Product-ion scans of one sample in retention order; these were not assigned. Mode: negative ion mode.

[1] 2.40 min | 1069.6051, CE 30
1009.5876 999
1009.5399 121
725.3841 93
707.3624 414
681.3683 117
681.3423 108
397.1294 304
379.1247 142
327.2351 188
301.2167 198

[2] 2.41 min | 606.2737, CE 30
606.2797 128
546.2910 61
522.1786 237
491.3369 518
422.9871 160
422.9733 481
327.2245 235
61.9884 999

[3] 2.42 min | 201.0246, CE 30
157.0307 26
59.0138 999

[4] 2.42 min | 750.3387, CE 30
690.5019 36
676.5190 999
555.2789 651
303.2343 128
301.2175 40
227.1999 39

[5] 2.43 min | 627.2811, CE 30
627.2812 999
625.2884 14
553.3127 14
328.2410 14
327.2426 7
225.0056 9

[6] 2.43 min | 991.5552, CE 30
931.5408 999
699.3569 46
681.3480 56
673.3450 429
655.3315 829
629.3149 38
415.1466 26
397.1325 205
379.1189 150
275.2003 321

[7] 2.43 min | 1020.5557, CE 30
1020.5570 999
960.5891 69
960.5682 114
957.5449 31
682.3495 43
681.3428 38
658.3442 27
397.1353 28
301.2073 39
61.9890 417

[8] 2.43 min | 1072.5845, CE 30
1072.5933 999
1045.5803 125
1045.5343 28
113.0224 18
87.0119 48
61.9884 270

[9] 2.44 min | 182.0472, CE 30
96.9590 999
79.9544 316

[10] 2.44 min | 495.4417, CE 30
283.2700 566
283.2570 999
281.2440 48
229.1814 98
211.1681 501

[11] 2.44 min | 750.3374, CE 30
744.4814 165
744.4543 31
676.5248 426
555.3496 21
555.2827 999
464.3203 34
303.2326 91
301.2101 44

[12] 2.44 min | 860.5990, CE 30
860.6016 999
828.5751 128
772.5126 38
676.5281 7
658.4433 5
464.3246 5
464.3040 7
446.3098 6
413.2840 10
363.2527 10

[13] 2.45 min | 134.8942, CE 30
99.9279 999

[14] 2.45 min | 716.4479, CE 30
716.4520 999
495.4456 55
418.2692 34
297.1780 29
297.1664 124

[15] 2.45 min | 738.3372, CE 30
555.2819 999
535.4700 34

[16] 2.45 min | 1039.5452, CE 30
1039.5513 999
979.5394 768
979.5001 85
957.5588 168
781.3610 126
723.3276 81
722.3063 65
695.3126 111
383.2160 59
357.1999 154

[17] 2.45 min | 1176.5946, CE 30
1176.5914 26
993.6127 24
993.5276 999
979.5411 94
933.5758 23
933.5543 69
220.0225 39
218.0258 164
168.0330 27

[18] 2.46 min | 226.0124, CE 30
143.0009 493
102.0192 312
97.0333 406
94.0677 999
59.0169 633
42.0001 534

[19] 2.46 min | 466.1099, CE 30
377.2568 801
358.1093 585
305.0826 180
204.0270 246
179.0522 253
161.0399 131
125.0242 999
112.0370 146
97.0288 592
65.9983 140

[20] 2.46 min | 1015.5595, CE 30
955.5460 459
832.5699 59
699.3926 42
699.3589 999
681.3423 167
653.3102 83
415.1433 71
397.1342 393
301.2134 104
273.1841 73

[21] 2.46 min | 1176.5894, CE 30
993.5346 999
991.5152 20
983.5334 34
933.5276 26
218.0255 230
168.0317 62

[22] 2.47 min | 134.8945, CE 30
134.8923 326
99.9263 999
66.0103 25

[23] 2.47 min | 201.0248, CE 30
157.0343 41
59.0140 999

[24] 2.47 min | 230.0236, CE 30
180.0341 999
96.9604 802
59.0148 78
52.0226 29

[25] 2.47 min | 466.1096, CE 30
405.2812 344
269.2756 62
179.0613 51
179.0548 178
161.0448 157
125.0252 999
112.0384 181
97.0277 168
89.0255 125
71.0163 64

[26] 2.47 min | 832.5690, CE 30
832.5723 999
800.5519 151
782.5359 13
780.5933 20
744.4819 57
436.2854 6
418.2681 16
364.1898 5
363.2477 7

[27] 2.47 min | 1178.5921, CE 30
995.6045 38
995.5358 999
994.5327 77
993.5480 96
993.4980 64
945.5455 187
220.0231 180
219.0370 24
218.0280 96
168.0377 63

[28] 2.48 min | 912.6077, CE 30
912.6085 383
909.6949 27
862.6849 26
862.6205 999
859.8517 21
830.5978 29
828.6224 119
828.5873 36
774.5294 35
743.5301 22

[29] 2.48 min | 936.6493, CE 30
936.6575 480
876.6505 131
876.6186 473
862.6180 999
846.6248 324
814.5923 368
774.5256 654
448.3097 77
397.1345 92
379.1184 80

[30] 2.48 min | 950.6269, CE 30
950.6296 279
890.6010 571
876.5841 999
876.5385 149
860.6089 325
846.6210 147
828.6052 261
828.5591 290
788.5038 608
647.4621 179

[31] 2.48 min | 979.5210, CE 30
979.5178 999
943.4799 12
933.5471 7
675.3342 6
673.3427 12
397.1370 22
287.2095 12
275.1963 12

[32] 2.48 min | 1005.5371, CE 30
1005.5337 999
989.5420 5
969.5471 8
959.5522 8
958.5756 14
681.3101 7
673.3136 10
397.1347 10

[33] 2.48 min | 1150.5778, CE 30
1150.5762 179
967.5764 74
967.5159 999
957.6014 74
957.5569 659
699.3552 127
681.3523 87
673.3369 112
655.3271 190
218.0238 198

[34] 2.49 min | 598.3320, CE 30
548.3604 220
546.3453 512
329.2505 182
327.2335 999
283.2516 53
283.2345 84
236.1193 58
236.1014 58
232.0170 76
168.0270 49

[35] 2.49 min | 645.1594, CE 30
645.1608 999
609.1851 344
607.1840 276
565.1959 78
563.1990 46
535.1951 33
533.1685 667
532.1653 57
531.1663 664
505.1790 47

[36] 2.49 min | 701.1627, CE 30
645.1712 342
645.1443 137
582.1352 216
561.1856 999
547.1649 630
533.1816 124
530.1610 165
399.1357 215
398.1514 107
303.2253 125

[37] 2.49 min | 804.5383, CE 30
804.5381 999
786.5828 45
772.5156 176
754.5916 31
752.5692 42
752.5441 49
730.5797 44
716.4648 56
716.4395 93
418.2673 30

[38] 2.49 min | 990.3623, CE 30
967.5252 999
967.4943 264
931.5464 28
930.5058 73
674.3458 183
673.3403 126
656.3320 31
655.3388 37
398.1358 36
397.1356 87

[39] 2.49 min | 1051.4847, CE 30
1015.4973 999
991.5118 82
674.3507 305
94.9264 64
92.9285 730

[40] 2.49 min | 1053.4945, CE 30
1017.5364 999
1017.5082 809
1017.4825 618
1015.4717 475
655.3361 76
96.9206 29
94.9802 262
94.9241 610
92.9291 546

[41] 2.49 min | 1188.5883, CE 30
1005.5582 235
993.5378 999
993.4760 78
232.0251 28
230.0238 359
180.0289 70

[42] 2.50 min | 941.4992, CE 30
941.4967 999
938.5234 11
905.5282 37
655.3310 21
649.3364 9
607.1746 23
275.1968 10

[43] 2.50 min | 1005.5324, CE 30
1005.5393 999
993.5349 935

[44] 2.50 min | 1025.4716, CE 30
1005.5298 999
989.5998 188
989.5167 107
989.4828 268
989.4446 80
94.9264 50
92.9268 180

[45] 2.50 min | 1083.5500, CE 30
1083.5576 59
799.3420 102
150.8845 44
146.8652 22
124.9904 999

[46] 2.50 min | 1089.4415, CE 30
1089.4491 999
481.2910 9
481.2538 71
245.0409 16
130.8858 15

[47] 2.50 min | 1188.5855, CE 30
1089.4313 101
1005.5401 53
993.6025 70
993.5338 999
993.4927 149
992.5045 87
232.0274 34
230.0245 194
180.0305 52

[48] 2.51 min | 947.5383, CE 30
947.5400 999
944.5021 11
943.5166 15
911.5655 6

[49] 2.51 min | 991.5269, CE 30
991.5211 999
967.5303 30
955.5458 6
931.5443 58
699.3578 16
673.3419 23
655.3316 48
397.1338 22
379.1238 11
275.1998 18

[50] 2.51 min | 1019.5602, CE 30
1019.5507 999
993.5348 383
959.5673 135
699.3529 16
682.3416 13
681.3431 21
657.3439 34
397.1315 19
379.1223 12
301.2161 17

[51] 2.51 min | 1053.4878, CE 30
1019.6232 42
1019.5529 999
1019.4954 31
1017.5020 188
1017.4765 156
1015.5303 42
959.5790 132
958.5726 20
94.9244 222
92.9264 88

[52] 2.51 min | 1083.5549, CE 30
1083.5507 161
124.9910 999
122.9765 41

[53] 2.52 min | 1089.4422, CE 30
1089.4460 999
1051.4934 7
1029.5022 22
481.2521 44
253.2164 7
245.0392 11
130.8877 7

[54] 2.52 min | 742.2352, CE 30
742.2280 133
692.4671 150
607.1849 744
531.2995 75
531.1720 865
302.2106 28
301.2185 99
134.0461 999

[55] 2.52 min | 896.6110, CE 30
896.5981 318
846.6154 999
812.5778 107

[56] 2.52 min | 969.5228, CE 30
969.5269 999
933.5527 5

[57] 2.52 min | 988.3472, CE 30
969.5262 999
909.5745 29

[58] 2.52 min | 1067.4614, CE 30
1067.4482 999
1050.5227 270
1031.4908 179
993.5066 613
134.8940 97
108.8991 130

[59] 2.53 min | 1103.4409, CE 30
1103.4330 92
968.5090 600
170.0350 72
146.8629 301
144.8701 999

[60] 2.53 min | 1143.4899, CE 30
1143.4994 999
535.3394 8
535.3221 23
535.3032 6
202.0833 7

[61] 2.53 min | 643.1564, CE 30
643.1611 816
607.1832 651
575.1530 22
563.1923 131
531.1676 999
503.1732 31

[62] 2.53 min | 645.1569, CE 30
645.1580 999
609.1832 364
607.1816 349
565.1961 44
563.1855 90
535.1981 21
533.1682 606
531.1671 584
505.1725 28
503.1641 18

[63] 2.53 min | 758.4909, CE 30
758.4934 999
698.4697 7
464.2992 14
311.2035 22
311.1791 16
267.1978 9
134.0485 8

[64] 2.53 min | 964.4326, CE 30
941.5464 555
941.5077 999
941.4747 500
904.4847 326

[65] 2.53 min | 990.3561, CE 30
965.5044 999
930.5428 65
930.5147 141
674.3513 321
674.3275 56
673.3463 300
655.3361 55
398.1417 82
397.1316 128
379.1191 77

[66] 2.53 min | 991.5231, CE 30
991.5212 999
931.5414 39
699.3607 15
673.3397 17
655.3350 33
397.1328 20
379.1241 7
275.2002 14

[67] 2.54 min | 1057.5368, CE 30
1057.5435 298
1019.5215 292
124.9918 999
106.9747 32
96.9207 90
94.9271 119
79.9604 55

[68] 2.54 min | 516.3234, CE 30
466.3316 999
464.2961 108

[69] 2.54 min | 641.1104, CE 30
481.2142 999

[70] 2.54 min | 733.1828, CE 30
415.1391 999
397.1398 559
397.1198 314
287.0774 297
275.1953 407
124.9913 979

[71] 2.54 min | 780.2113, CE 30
645.1589 999
645.1100 51
644.1490 42
609.1836 59
607.1860 132
533.1617 38
531.1652 29
134.0466 31

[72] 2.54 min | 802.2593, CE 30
784.5532 95
752.5638 337
742.2388 149
742.2197 307
667.2148 642
667.1989 486
607.1801 999
531.1871 134
531.1595 307
134.0461 174

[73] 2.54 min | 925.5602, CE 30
925.5510 999
889.5601 19
887.5836 25
875.6213 12
607.1818 21
607.1472 10
397.1458 8

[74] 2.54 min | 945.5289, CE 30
945.5328 999

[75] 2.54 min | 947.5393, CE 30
947.5421 999
945.5370 35
909.5693 9

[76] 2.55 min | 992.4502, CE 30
932.5466 999
674.3456 246
673.3477 143
656.3356 482
655.3305 266
398.1369 76
397.1325 245
379.1243 111
276.2034 80
275.1990 206

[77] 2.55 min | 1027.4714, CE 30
992.5192 999
992.4824 114
991.5148 109
932.5527 230
932.5189 50
656.3624 94
656.3330 36
94.9803 55
94.9243 98
92.9289 61

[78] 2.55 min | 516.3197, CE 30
466.3265 999
250.9751 56
195.9753 93

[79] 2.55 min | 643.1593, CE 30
643.1613 845
607.1830 644
575.1588 24
563.1967 110
535.1972 31
531.1689 999
503.1676 32

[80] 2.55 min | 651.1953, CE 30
643.1688 733
615.2336 999
615.2130 615
613.2412 332
607.1818 738
577.2552 199
531.1895 95
531.1663 405
397.1378 247
356.9903 234

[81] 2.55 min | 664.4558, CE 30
664.4596 995
646.4329 818
464.3127 277
446.2982 408
199.1347 999

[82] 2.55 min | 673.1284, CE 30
673.1299 416
637.1646 425
593.2499 117
593.1676 98
555.2966 76
487.2057 124
415.1413 592
397.1285 999
275.1962 508
235.0787 178

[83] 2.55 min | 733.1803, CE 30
733.1774 258
397.1520 114
397.1313 494
275.1981 158
124.9905 999

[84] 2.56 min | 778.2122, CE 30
742.2402 28
643.1591 999
607.1799 54
531.1686 32
134.0469 26

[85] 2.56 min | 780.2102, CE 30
742.2516 20
645.1574 999
644.1673 65
643.1332 22
609.1890 89
607.1843 68
531.1730 47
134.0454 23

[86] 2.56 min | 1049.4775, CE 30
1013.4613 735
116.9751 125
116.9687 375
116.9288 999
92.9248 445

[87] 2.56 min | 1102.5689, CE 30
967.5134 999
170.0233 142
134.0441 22

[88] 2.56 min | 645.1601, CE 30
645.1613 999
609.1833 322
607.1819 336
575.1567 14
565.1923 55
563.1918 59
537.1993 13
533.1714 556
531.1674 578
505.1817 25

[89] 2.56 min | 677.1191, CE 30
677.1183 999
645.1757 82
645.1456 181
641.1414 268
639.1649 169
609.1809 85
565.1284 338
563.1708 98
533.1712 133
531.1829 53

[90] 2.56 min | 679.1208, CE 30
679.1131 999
643.2126 168
643.1490 785
641.1222 196
629.4154 471
567.1295 263
565.1231 105
539.1346 77
410.3129 179
409.3087 67

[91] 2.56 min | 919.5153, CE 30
919.5200 999
883.5620 8
397.1421 10
275.2062 10

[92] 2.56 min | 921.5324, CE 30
921.5285 999
919.5095 15
883.5547 14
861.5760 7
397.1265 14
253.2209 8

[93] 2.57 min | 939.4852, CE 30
939.4991 999
921.5284 25
903.4844 44
397.1540 8
379.1235 12
275.2004 7

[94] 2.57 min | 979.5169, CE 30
979.5197 999
933.5340 9
932.5574 10
912.2622 6
656.3499 5
656.3122 9
655.3347 17
397.1457 5
275.2010 6

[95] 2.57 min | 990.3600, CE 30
954.5114 132
930.5346 888
929.5314 159
699.3524 125
674.3422 999
673.3400 907
672.3359 123
655.3235 91
397.1317 297
379.1192 92

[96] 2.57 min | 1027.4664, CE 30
1027.4552 141
991.5184 116
991.4988 439
989.4904 231
989.4488 370
955.5165 136
953.5070 181
397.1219 146
94.9249 999
92.9269 163

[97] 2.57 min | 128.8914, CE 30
67.0185 999

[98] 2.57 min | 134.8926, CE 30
134.8938 92
108.0372 999
107.0348 141
99.9265 506
93.0296 319
92.0250 81
67.0122 23
66.0183 145
65.0146 82
41.0148 22

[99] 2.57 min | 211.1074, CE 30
142.9983 361
130.0888 999
124.0167 404
123.0154 402

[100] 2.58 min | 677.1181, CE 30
677.1193 999
645.1585 192
641.1378 519
609.1858 163
607.1788 105
597.1624 104
565.1326 683
533.1763 157
531.1915 85
531.1647 67

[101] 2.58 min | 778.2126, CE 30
643.1591 999
607.1871 103
531.1596 30
134.0456 54

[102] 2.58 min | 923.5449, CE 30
923.5448 999
887.5806 16
651.3522 5
643.1562 7
635.3542 7
379.1234 5

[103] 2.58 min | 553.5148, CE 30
255.2336 277
225.0077 999

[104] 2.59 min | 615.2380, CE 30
615.2433 204
579.2733 44
557.3029 48
557.2806 182
555.2833 999
358.9802 77

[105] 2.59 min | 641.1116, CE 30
597.1903 148
555.2851 999

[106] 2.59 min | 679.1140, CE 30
679.1157 999
643.1641 101
643.1361 195
641.1437 245
629.4307 158
599.1407 90
571.1495 88
567.1330 242
565.1282 143
410.3068 56

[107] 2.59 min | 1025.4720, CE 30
1025.4823 138
989.4930 658
987.4605 155
971.5444 77
970.5256 77
953.5269 38
94.9317 60
94.9245 102
92.9276 999

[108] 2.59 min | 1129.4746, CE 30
1129.4821 999
521.2890 72
521.2639 13

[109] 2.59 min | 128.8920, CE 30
128.8903 999
41.0043 141

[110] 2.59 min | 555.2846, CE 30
555.2856 999
225.0074 10

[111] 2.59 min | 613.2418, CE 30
613.2379 111
555.2859 999

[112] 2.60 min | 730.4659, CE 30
730.4659 999
680.4572 42
657.1187 14
613.2517 12
613.2222 9
555.2686 32
464.3182 8
311.1889 28
293.1709 17
193.9754 9

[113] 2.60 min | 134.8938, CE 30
134.8968 274
118.0228 34
108.0399 999
107.0371 168
99.9267 833
93.0291 350
92.0273 136
80.0243 47
66.0178 196
65.0152 89

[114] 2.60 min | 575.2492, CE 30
575.2534 999
531.1651 18
302.9818 27
241.1578 8
225.0107 24

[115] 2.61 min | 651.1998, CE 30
643.1620 904
615.2255 999
613.2288 665
607.1858 690
575.1612 68
563.1987 48
531.1688 761
376.9922 47
358.9876 140
356.9796 56

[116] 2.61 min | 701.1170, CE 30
665.2099 440
665.1840 352
665.1485 141
629.1634 171
623.1693 102
607.1799 101
589.1764 133
589.1516 99
579.1379 131
92.9268 999

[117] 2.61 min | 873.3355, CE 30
873.3368 153
607.3303 28
607.1594 43
265.1451 999

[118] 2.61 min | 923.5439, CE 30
923.5478 999
920.5907 6
887.5610 13

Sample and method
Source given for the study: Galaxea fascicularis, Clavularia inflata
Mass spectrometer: ABI Sciex 6600 TripleTOF
Study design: Two symbiotic corals, the stony coral Galaxea fascicularis and the soft coral Clavularia inflata, were exposed to acute heat stress (33 °C for 72 h) or kept at 27 °C. Whole holobiont metabolomes were compared to identify lineage-specific thermal responses.
Run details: method: HILIC, negative mode; time: 72 h; material: whole coral holobiont; treatment: heat stress (33 °C)
Data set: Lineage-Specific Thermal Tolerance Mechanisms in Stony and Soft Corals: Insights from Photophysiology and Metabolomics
